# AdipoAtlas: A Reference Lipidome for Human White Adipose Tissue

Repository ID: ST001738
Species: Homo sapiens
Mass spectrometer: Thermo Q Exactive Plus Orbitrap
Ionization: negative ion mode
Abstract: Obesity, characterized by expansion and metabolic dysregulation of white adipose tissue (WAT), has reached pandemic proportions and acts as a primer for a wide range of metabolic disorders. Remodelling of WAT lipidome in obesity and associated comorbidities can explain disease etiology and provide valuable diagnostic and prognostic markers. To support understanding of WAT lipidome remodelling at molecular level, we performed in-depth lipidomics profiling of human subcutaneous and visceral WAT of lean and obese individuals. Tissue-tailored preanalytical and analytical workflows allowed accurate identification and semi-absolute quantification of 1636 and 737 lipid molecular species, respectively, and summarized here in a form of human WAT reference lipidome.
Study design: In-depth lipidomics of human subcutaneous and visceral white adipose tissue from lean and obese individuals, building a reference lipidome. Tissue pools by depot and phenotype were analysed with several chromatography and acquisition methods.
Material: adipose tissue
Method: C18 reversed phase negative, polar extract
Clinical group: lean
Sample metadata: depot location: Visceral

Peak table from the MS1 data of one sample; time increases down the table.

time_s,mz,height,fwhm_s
575,451.343,3.7e5,9
575,452.923,3.2e5,82
575,598.855,5.5e4,76
575,520.849,5.5e4,77
575,298.887,3.9e4,36
575,519.330,3.7e4,9
575,284.925,3.7e4,80
576,572.852,6.3e4,75
577,248.960,1.1e6,11
577,356.924,5.5e4,77
577,302.899,4.6e4,83
577,364.938,4.3e4,76
578,520.910,1.9e5,79
578,530.867,6.8e4,79
578,227.967,5.5e4,227
578,228.903,3.9e4,85
579,294.953,2.1e5,24
579,510.881,7.9e4,78
579,234.761,7.4e4,42
579,578.869,5.8e4,74
579,469.913,3.3e4,74
579,296.890,5.7e4,84
580,216.937,5.6e4,80
580,363.942,3.7e4,51
581,385.939,3.6e4,79
582,379.922,6.0e4,81
584,134.866,3.2e5,4
584,228.963,5.7e4,206
584,401.925,4.3e4,78
585,305.249,3.8e4,10
586,515.897,3.6e4,74
588,169.833,4.1e4,34
589,476.307,4.3e4,8
589,543.292,1.2e5,10
590,679.266,4.2e4,10
590,407.317,4.8e5,9
590,475.304,1.2e5,10
590,331.264,1.0e5,10
590,372.312,5.1e4,9
591,611.279,7.3e4,9
